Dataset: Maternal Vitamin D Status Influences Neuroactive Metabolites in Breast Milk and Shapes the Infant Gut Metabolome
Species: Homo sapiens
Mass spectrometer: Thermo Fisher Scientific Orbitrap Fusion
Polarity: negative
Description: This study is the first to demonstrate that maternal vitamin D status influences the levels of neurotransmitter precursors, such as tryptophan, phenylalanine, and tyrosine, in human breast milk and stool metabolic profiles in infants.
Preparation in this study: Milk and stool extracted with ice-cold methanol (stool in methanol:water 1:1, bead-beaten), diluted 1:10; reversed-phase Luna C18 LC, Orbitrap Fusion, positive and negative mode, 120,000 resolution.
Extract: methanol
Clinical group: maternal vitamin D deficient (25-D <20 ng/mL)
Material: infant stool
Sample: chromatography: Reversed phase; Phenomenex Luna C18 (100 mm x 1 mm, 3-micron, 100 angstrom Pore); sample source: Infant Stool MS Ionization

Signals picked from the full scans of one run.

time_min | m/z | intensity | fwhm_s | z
8.88 | 112.986 | 4.2e4 | 3 | -
8.88 | 117.929 | 3.7e4 | 8 | -
8.89 | 123.946 | 1.9e4 | 17 | -
8.90 | 121.029 | 4.3e4 | 6 | -
8.90 | 202.071 | 1.9e4 | 2 | -
8.91 | 117.929 | 3.5e4 | 6 | -
8.92 | 144.067 | 6.3e4 | 4 | -
8.93 | 207.931 | 8.4e4 | 3 | -
8.93 | 112.986 | 4.5e4 | 8 | -
8.93 | 145.051 | 3.7e4 | 4 | -
8.95 | 202.072 | 2.0e4 | 5 | -
8.96 | 129.056 | 9.8e4 | 2 | -
8.96 | 157.051 | 2.1e4 | 42 | -
8.97 | 121.029 | 4.5e4 | 2 | -
8.97 | 117.019 | 6.0e4 | 5 | -
8.97 | 115.040 | 2.9e4 | 5 | -
8.97 | 131.071 | 2.6e4 | 20 | -
8.97 | 114.934 | 1.5e4 | 19 | -
8.98 | 145.931 | 8.6e4 | 8 | -
8.98 | 116.035 | 1.7e4 | 39 | -
8.99 | 202.084 | 1.8e4 | 7 | -
9.00 | 117.019 | 5.9e4 | 3 | -
9.00 | 121.029 | 4.4e4 | 4 | -
9.00 | 145.051 | 3.5e4 | 4 | -
9.03 | 115.040 | 2.4e4 | 3 | -
9.05 | 159.066 | 1.8e4 | 2 | -
9.06 | 145.931 | 8.8e4 | 4 | -
9.06 | 181.037 | 3.7e4 | 22 | -
9.06 | 129.056 | 9.7e4 | 4 | -
9.06 | 145.051 | 3.7e4 | 4 | 1
9.07 | 112.986 | 4.2e4 | 8 | -
9.07 | 202.084 | 1.5e4 | 26 | -
9.08 | 121.029 | 4.9e4 | 5 | -
9.09 | 157.051 | 2.0e4 | 34 | -
9.09 | 143.071 | 1.8e4 | 102 | -
9.09 | 144.067 | 6.6e4 | 10 | -
9.10 | 123.946 | 1.8e4 | 6 | -
9.11 | 202.072 | 1.9e4 | 4 | -
9.12 | 156.067 | 1.6e4 | 304 | -
9.12 | 145.051 | 3.7e4 | 3 | -
9.15 | 147.066 | 1.7e4 | 22 | -
9.15 | 336.858 | 2.7e4 | 297 | -
9.18 | 129.056 | 9.4e4 | 9 | -
9.18 | 117.019 | 6.2e4 | 15 | -
9.18 | 115.040 | 2.6e4 | 15 | 1
9.18 | 100.004 | 1.8e4 | 20 | -
9.20 | 145.051 | 3.7e4 | 5 | -
9.21 | 180.989 | 2.0e4 | 257 | -
9.21 | 207.931 | 9.0e4 | 5 | -
9.21 | 202.071 | 2.1e4 | 7 | -
9.22 | 144.067 | 6.2e4 | 4 | -
9.22 | 121.029 | 4.4e4 | 14 | -
9.22 | 123.009 | 1.9e4 | 45 | -
9.23 | 129.056 | 9.8e4 | 3 | -
9.24 | 112.986 | 4.4e4 | 3 | -
9.24 | 117.929 | 3.1e4 | 3 | -
9.26 | 145.051 | 3.7e4 | 2 | -
9.27 | 177.040 | 3.2e4 | 165 | -
9.27 | 131.071 | 2.2e4 | 14 | -
9.28 | 144.067 | 5.9e4 | 5 | -
9.31 | 123.946 | 1.8e4 | 11 | -
9.32 | 146.939 | 7.5e4 | 59 | 1
9.32 | 117.929 | 3.2e4 | 11 | -
9.33 | 145.051 | 3.8e4 | 5 | -
9.33 | 114.934 | 1.7e4 | 6 | -
9.34 | 207.931 | 9.6e4 | 2 | -
9.34 | 145.931 | 9.2e4 | 21 | -
9.34 | 202.072 | 2.1e4 | 8 | -
9.36 | 121.029 | 4.5e4 | 5 | -
9.37 | 207.931 | 9.8e4 | 2 | -
9.37 | 144.067 | 6.3e4 | 2 | -
9.38 | 117.019 | 5.5e4 | 7 | -
9.40 | 117.019 | 5.6e4 | 5 | -
9.43 | 129.056 | 1.0e5 | 5 | -
9.44 | 115.040 | 2.6e4 | 8 | -
9.44 | 103.040 | 2.1e4 | 34 | -
9.44 | 123.946 | 1.6e4 | 17 | -
9.44 | 202.071 | 1.6e4 | 4 | -
9.45 | 121.029 | 4.3e4 | 5 | -
9.46 | 162.982 | 3.8e4 | 143 | -
9.49 | 207.931 | 9.4e4 | 8 | -
9.49 | 145.931 | 8.9e4 | 9 | -
9.49 | 192.929 | 1.7e4 | 49 | -
9.53 | 112.986 | 4.2e4 | 5 | -
9.55 | 131.071 | 2.5e4 | 18 | -
9.55 | 161.046 | 1.9e4 | 109 | -
9.55 | 202.085 | 1.7e4 | 17 | -
9.56 | 145.051 | 4.0e4 | 11 | -
9.56 | 100.004 | 2.0e4 | 26 | -
9.56 | 144.067 | 6.7e4 | 10 | -
9.58 | 116.035 | 1.8e4 | 12 | -
9.59 | 121.029 | 4.5e4 | 3 | -
9.59 | 114.934 | 1.5e4 | 10 | -
9.61 | 202.071 | 2.4e4 | 3 | -
9.62 | 207.931 | 9.9e4 | 9 | -
9.63 | 145.931 | 9.2e4 | 4 | -
9.64 | 112.986 | 4.4e4 | 10 | -
9.66 | 131.035 | 2.3e4 | 10 | -
9.66 | 202.084 | 1.8e4 | 8 | -
9.68 | 121.029 | 5.0e4 | 8 | -
9.69 | 129.056 | 9.2e4 | 3 | -
9.72 | 145.051 | 3.8e4 | 12 | -
9.72 | 115.040 | 2.6e4 | 12 | -
9.72 | 202.072 | 2.2e4 | 8 | -
9.74 | 118.992 | 1.9e4 | 40 | -
9.75 | 129.056 | 9.8e4 | 4 | -
9.75 | 112.985 | 4.1e4 | 3 | -
9.75 | 117.929 | 3.4e4 | 9 | -
9.76 | 117.019 | 6.4e4 | 6 | -
9.77 | 143.035 | 1.5e4 | 10 | -
9.78 | 146.939 | 7.3e4 | 21 | 1
9.78 | 123.009 | 1.8e4 | 101 | -
9.78 | 141.031 | 1.6e4 | 26 | -
9.82 | 115.040 | 2.8e4 | 13 | -
9.82 | 130.015 | 1.8e4 | 75 | -
9.82 | 112.986 | 4.2e4 | 4 | -
9.84 | 129.056 | 1.0e5 | 6 | -
9.84 | 373.125 | 2.2e4 | 17 | -
9.88 | 112.986 | 4.6e4 | 3 | -
9.88 | 202.071 | 1.9e4 | 8 | -
9.88 | 100.004 | 1.7e4 | 3 | -
9.93 | 145.931 | 1.0e5 | 18 | -
9.94 | 207.931 | 1.0e5 | 18 | -
9.94 | 117.019 | 6.1e4 | 10 | -
9.94 | 145.051 | 3.8e4 | 5 | 1
9.94 | 144.992 | 2.1e4 | 78 | -
9.94 | 202.071 | 1.7e4 | 5 | -
9.95 | 112.986 | 4.4e4 | 4 | -
9.97 | 129.056 | 9.6e4 | 3 | -
9.99 | 144.067 | 6.7e4 | 2 | -
9.99 | 117.019 | 5.7e4 | 3 | -
10.00 | 202.084 | 1.8e4 | 11 | -
10.02 | 169.993 | 2.3e4 | 61 | -
10.03 | 145.931 | 9.7e4 | 3 | -
10.03 | 117.019 | 6.1e4 | 9 | -
10.03 | 117.929 | 3.6e4 | 12 | -
10.04 | 121.029 | 5.0e4 | 12 | -
10.07 | 112.986 | 5.0e4 | 7 | -
10.07 | 131.071 | 2.5e4 | 22 | -
10.09 | 145.051 | 3.5e4 | 2 | -
10.10 | 145.931 | 1.0e5 | 9 | -
10.10 | 129.056 | 9.8e4 | 4 | -
10.10 | 169.993 | 2.3e4 | 15 | -
10.10 | 202.072 | 1.6e4 | 12 | -
10.11 | 121.029 | 4.7e4 | 7 | -
10.13 | 145.051 | 4.0e4 | 3 | -
10.14 | 144.067 | 6.8e4 | 4 | -
10.17 | 129.056 | 1.1e5 | 8 | -
10.17 | 112.986 | 4.8e4 | 8 | -
10.19 | 146.939 | 7.0e4 | 50 | -
10.21 | 115.040 | 2.7e4 | 19 | -
10.22 | 144.067 | 6.3e4 | 2 | -
10.22 | 145.051 | 3.7e4 | 4 | -
10.23 | 117.019 | 5.9e4 | 7 | -
10.24 | 247.963 | 2.4e4 | 122 | -
10.25 | 100.004 | 1.9e4 | 28 | -
10.26 | 207.931 | 1.1e5 | 15 | -
10.26 | 112.986 | 4.5e4 | 3 | -
10.27 | 145.051 | 4.3e4 | 4 | -
10.27 | 117.929 | 3.5e4 | 9 | -
10.28 | 121.029 | 4.3e4 | 4 | -
10.30 | 145.931 | 1.0e5 | 7 | -
10.30 | 202.085 | 1.6e4 | 23 | -
10.31 | 165.042 | 4.9e4 | 4 | 1
10.31 | 121.029 | 4.1e4 | 3 | -
10.31 | 202.071 | 2.4e4 | 7 | -
10.31 | 202.084 | 2.0e4 | 9 | -
10.32 | 144.067 | 6.4e4 | 3 | -
10.33 | 435.125 | 3.2e4 | 12 | -
10.33 | 131.071 | 2.5e4 | 17 | -
10.34 | 117.929 | 3.3e4 | 6 | -
10.35 | 207.931 | 1.2e5 | 6 | -
10.35 | 165.042 | 6.1e4 | 5 | -
10.35 | 103.040 | 2.2e4 | 46 | -
10.36 | 112.985 | 4.7e4 | 2 | -
10.38 | 207.931 | 1.1e5 | 2 | -
10.38 | 162.982 | 4.0e4 | 186 | -
10.39 | 117.019 | 5.9e4 | 3 | -
10.39 | 121.029 | 4.5e4 | 17 | -
10.42 | 129.056 | 1.0e5 | 12 | -
10.42 | 131.071 | 2.1e4 | 4 | -
10.42 | 100.004 | 1.7e4 | 41 | -
10.43 | 117.019 | 5.6e4 | 4 | -
10.44 | 202.071 | 1.8e4 | 4 | -
10.46 | 145.931 | 1.1e5 | 8 | -
10.47 | 175.061 | 4.0e4 | 13 | 1
10.47 | 117.929 | 3.6e4 | 4 | -
10.47 | 162.893 | 1.7e4 | 131 | -
10.48 | 131.071 | 2.3e4 | 4 | -
10.48 | 112.985 | 4.7e4 | 6 | -
10.48 | 145.051 | 3.9e4 | 4 | -
10.49 | 115.040 | 2.6e4 | 13 | -
10.51 | 117.019 | 5.6e4 | 3 | -
10.52 | 202.085 | 1.8e4 | 8 | -
10.54 | 117.019 | 5.8e4 | 6 | -
10.54 | 274.093 | 5.1e4 | 12 | 1
10.54 | 131.071 | 2.5e4 | 23 | -
10.54 | 144.067 | 6.8e4 | 6 | -
10.54 | 145.051 | 4.0e4 | 7 | -
10.56 | 202.072 | 2.0e4 | 3 | -
10.57 | 117.929 | 3.5e4 | 8 | -
10.59 | 145.931 | 1.2e5 | 8 | -
10.60 | 171.103 | 1.9e4 | 410 | -
10.65 | 144.067 | 6.6e4 | 7 | -
10.65 | 339.131 | 1.8e4 | 10 | -
10.67 | 117.019 | 5.8e4 | 4 | -
10.67 | 145.051 | 3.9e4 | 9 | -
10.67 | 287.088 | 3.4e4 | 10 | 1
10.69 | 267.109 | 2.3e4 | 9 | 1
10.69 | 121.029 | 4.3e4 | 5 | -
10.69 | 117.929 | 3.7e4 | 10 | -
10.69 | 241.083 | 1.7e4 | 9 | 1
10.69 | 202.084 | 1.6e4 | 7 | -
10.69 | 202.072 | 1.6e4 | 7 | -
10.70 | 144.067 | 6.6e4 | 3 | -
10.71 | 115.040 | 2.6e4 | 13 | -
10.75 | 129.056 | 1.0e5 | 10 | -
10.75 | 121.029 | 4.4e4 | 3 | -
10.75 | 131.035 | 2.4e4 | 84 | -
10.77 | 112.986 | 4.9e4 | 16 | -
10.78 | 537.194 | 5.4e4 | 10 | 1
10.79 | 144.067 | 6.2e4 | 3 | -
10.79 | 117.929 | 4.0e4 | 2 | -
10.79 | 114.934 | 1.9e4 | 88 | -
10.80 | 103.040 | 2.3e4 | 52 | -
10.81 | 121.029 | 4.1e4 | 4 | -
10.82 | 145.051 | 4.4e4 | 5 | -
10.83 | 129.056 | 9.8e4 | 2 | -
10.85 | 117.929 | 3.6e4 | 5 | -
10.85 | 202.072 | 2.0e4 | 7 | -
10.88 | 121.029 | 4.2e4 | 4 | -
10.88 | 116.035 | 2.0e4 | 585 | -
10.91 | 117.019 | 6.1e4 | 6 | -
10.92 | 144.067 | 6.7e4 | 3 | -
10.92 | 112.986 | 5.4e4 | 8 | -
10.93 | 117.929 | 3.6e4 | 2 | -
10.93 | 145.051 | 4.6e4 | 6 | -
10.93 | 121.029 | 4.4e4 | 4 | -
10.95 | 263.023 | 1.8e4 | 13 | -
10.96 | 144.992 | 2.1e4 | 122 | -
10.96 | 202.072 | 1.9e4 | 7 | -
10.96 | 477.173 | 1.8e4 | 10 | 1
10.98 | 144.067 | 6.6e4 | 5 | -
10.99 | 121.029 | 4.1e4 | 3 | -
10.99 | 141.031 | 2.5e4 | 109 | -
10.99 | 192.929 | 2.0e4 | 57 | -
11.00 | 109.041 | 1.6e4 | 56 | -
11.01 | 117.019 | 5.9e4 | 3 | -
11.01 | 112.986 | 4.5e4 | 2 | -
11.01 | 115.040 | 2.7e4 | 14 | -
11.02 | 144.067 | 6.4e4 | 2 | -
11.04 | 121.029 | 4.2e4 | 5 | -
11.04 | 117.929 | 4.1e4 | 9 | -
11.05 | 112.985 | 4.8e4 | 3 | -
11.05 | 144.067 | 6.5e4 | 2 | -
11.06 | 202.084 | 1.5e4 | 6 | -
11.07 | 129.056 | 1.1e5 | 7 | -
11.07 | 202.071 | 1.8e4 | 2 | -
11.08 | 145.051 | 4.6e4 | 7 | -
11.10 | 209.093 | 3.8e4 | 7 | 1
11.10 | 282.110 | 1.5e4 | 9 | -
11.11 | 117.019 | 6.0e4 | 5 | -
11.11 | 340.115 | 4.6e4 | 8 | 1
11.13 | 202.084 | 1.9e4 | 13 | -
11.14 | 145.051 | 4.8e4 | 5 | 1
11.14 | 225.088 | 2.9e4 | 10 | -
11.15 | 117.019 | 5.6e4 | 2 | -
11.15 | 121.029 | 4.2e4 | 9 | -
11.16 | 202.086 | 1.9e4 | 5 | -
11.18 | 317.020 | 1.8e4 | 8 | -
11.19 | 117.929 | 3.4e4 | 2 | -
11.21 | 355.162 | 2.5e4 | 9 | 1
11.23 | 117.019 | 5.9e4 | 5 | 1
11.25 | 129.056 | 1.0e5 | 3 | -
11.26 | 117.929 | 4.4e4 | 8 | -
11.26 | 202.072 | 2.1e4 | 3 | -
11.27 | 121.029 | 4.5e4 | 2 | -
11.28 | 129.056 | 9.8e4 | 3 | -
11.28 | 117.019 | 5.5e4 | 3 | -
11.28 | 145.051 | 5.1e4 | 7 | -
11.29 | 351.013 | 1.7e4 | 9 | -
11.30 | 184.984 | 2.4e4 | 103 | -
11.31 | 407.172 | 4.2e4 | 6 | 1
11.32 | 394.010 | 7.6e4 | 8 | -
11.32 | 349.012 | 3.8e4 | 9 | 1
11.32 | 177.040 | 2.9e4 | 79 | -
11.32 | 271.070 | 2.5e4 | 9 | -
11.32 | 552.095 | 1.7e4 | 6 | -
11.32 | 129.056 | 1.0e5 | 3 | -
11.32 | 348.005 | 6.8e4 | 9 | -
11.32 | 117.019 | 6.4e4 | 6 | -
11.34 | 202.071 | 2.0e4 | 2 | -
11.37 | 129.056 | 1.0e5 | 2 | -
11.37 | 121.029 | 4.4e4 | 6 | -
11.37 | 202.071 | 1.9e4 | 5 | -
11.38 | 145.051 | 5.9e4 | 6 | -
11.38 | 146.939 | 5.2e4 | 6 | -
11.38 | 112.985 | 5.3e4 | 12 | -
11.42 | 145.051 | 6.4e4 | 3 | -
11.42 | 117.929 | 4.0e4 | 6 | -
11.42 | 131.071 | 2.6e4 | 56 | -
11.44 | 121.029 | 3.9e4 | 4 | -
11.45 | 145.051 | 6.9e4 | 3 | -
11.45 | 202.085 | 1.7e4 | 9 | -
11.46 | 117.019 | 5.9e4 | 9 | -
11.46 | 121.029 | 4.5e4 | 4 | -
11.48 | 144.067 | 6.8e4 | 13 | -
11.48 | 112.986 | 4.9e4 | 3 | -
11.49 | 117.929 | 4.5e4 | 3 | -
11.49 | 221.046 | 2.2e4 | 8 | 1
11.51 | 202.070 | 1.7e4 | 5 | -
11.53 | 146.939 | 5.6e4 | 37 | -
11.53 | 171.066 | 2.8e4 | 208 | -
11.54 | 117.929 | 4.2e4 | 3 | -
11.54 | 146.923 | 1.6e4 | 66 | -
11.54 | 174.956 | 4.3e4 | 157 | -
11.54 | 202.071 | 1.7e4 | 6 | -
11.55 | 354.130 | 2.9e4 | 10 | -
11.56 | 129.056 | 1.0e5 | 5 | -
11.57 | 144.067 | 6.5e4 | 2 | -
11.58 | 112.986 | 5.2e4 | 8 | -
11.59 | 145.051 | 9.4e4 | 8 | -
11.60 | 194.046 | 2.5e4 | 8 | -
11.61 | 121.029 | 4.2e4 | 9 | -
11.64 | 117.929 | 4.0e4 | 6 | -
11.64 | 144.067 | 6.6e4 | 4 | -
11.64 | 117.019 | 6.1e4 | 9 | -
11.66 | 223.109 | 9.7e4 | 7 | 1
11.66 | 115.040 | 3.4e4 | 23 | -
11.68 | 145.051 | 1.1e5 | 3 | -
11.68 | 144.067 | 6.7e4 | 7 | -
11.68 | 115.040 | 4.0e4 | 3 | -
11.68 | 202.071 | 2.0e4 | 2 | -
11.71 | 129.056 | 9.7e4 | 2 | -
11.71 | 117.019 | 5.9e4 | 3 | -
11.71 | 253.083 | 2.3e4 | 8 | -
11.72 | 112.985 | 5.0e4 | 3 | -
11.72 | 259.130 | 2.1e4 | 8 | -
11.74 | 117.056 | 3.7e4 | 3 | -
11.76 | 129.056 | 9.6e4 | 4 | -
11.76 | 117.929 | 4.1e4 | 5 | -
11.76 | 117.019 | 5.5e4 | 2 | -
11.76 | 115.040 | 4.2e4 | 3 | -
11.76 | 121.029 | 4.1e4 | 3 | -
11.78 | 117.056 | 8.3e4 | 2 | -
11.78 | 273.109 | 7.9e4 | 9 | 1
11.79 | 129.056 | 9.9e4 | 4 | -
11.79 | 307.103 | 1.6e4 | 9 | -
11.79 | 117.019 | 6.3e4 | 4 | -
11.81 | 324.023 | 7.4e4 | 8 | 1
11.83 | 250.145 | 1.7e4 | 559 | -
11.84 | 115.040 | 4.2e4 | 4 | -
11.85 | 103.040 | 2.3e4 | 56 | -
11.86 | 261.978 | 2.7e4 | 10 | 1
11.87 | 129.056 | 1.0e5 | 7 | -
11.87 | 117.929 | 4.4e4 | 6 | -
11.87 | 474.173 | 1.7e4 | 10 | 1
11.88 | 144.067 | 7.1e4 | 7 | -
11.88 | 117.019 | 6.1e4 | 3 | -
11.88 | 202.071 | 1.7e4 | 7 | -
11.89 | 202.085 | 1.7e4 | 6 | -
11.90 | 115.040 | 3.7e4 | 24 | -
11.90 | 405.206 | 2.6e4 | 11 | 1
11.91 | 117.019 | 5.9e4 | 10 | -
11.91 | 121.029 | 3.6e4 | 3 | -
11.91 | 259.130 | 2.5e4 | 9 | -
11.91 | 146.923 | 1.8e4 | 38 | -
11.95 | 229.072 | 7.1e4 | 15 | 1
11.95 | 117.929 | 4.2e4 | 7 | -
11.96 | 149.028 | 2.5e4 | 9 | 1
11.96 | 202.084 | 2.4e4 | 4 | -
11.97 | 202.085 | 2.1e4 | 3 | -
11.97 | 144.067 | 7.1e4 | 11 | -
11.98 | 112.986 | 5.3e4 | 14 | -
11.99 | 289.973 | 3.2e4 | 22 | 1
12.02 | 202.071 | 1.7e4 | 5 | -
12.02 | 106.041 | 1.7e4 | 85 | -
12.04 | 117.929 | 4.6e4 | 7 | -
12.04 | 121.029 | 3.7e4 | 7 | -
12.05 | 194.046 | 1.9e4 | 7 | -
12.07 | 121.029 | 3.8e4 | 4 | -
12.07 | 302.107 | 2.0e4 | 7 | -
12.08 | 129.056 | 9.6e4 | 6 | -
12.08 | 163.040 | 6.0e4 | 3 | -
12.10 | 135.045 | 5.0e4 | 5 | 1
12.10 | 363.108 | 3.2e4 | 6 | 1
12.10 | 249.038 | 2.9e4 | 9 | -
12.10 | 442.900 | 2.1e4 | 9 | 1
12.11 | 163.040 | 6.5e4 | 5 | 1
12.12 | 416.020 | 1.8e4 | 6 | 1
12.12 | 280.975 | 3.3e4 | 8 | 1
12.14 | 144.067 | 6.5e4 | 4 | -
12.14 | 291.099 | 2.7e4 | 9 | 1
12.16 | 117.929 | 4.2e4 | 3 | -
12.17 | 129.056 | 9.4e4 | 3 | -
12.17 | 145.051 | 1.1e5 | 2 | -
12.18 | 112.986 | 5.3e4 | 5 | -
12.18 | 121.029 | 4.0e4 | 6 | -
12.20 | 144.067 | 7.2e4 | 11 | -
12.20 | 112.986 | 5.6e4 | 3 | -
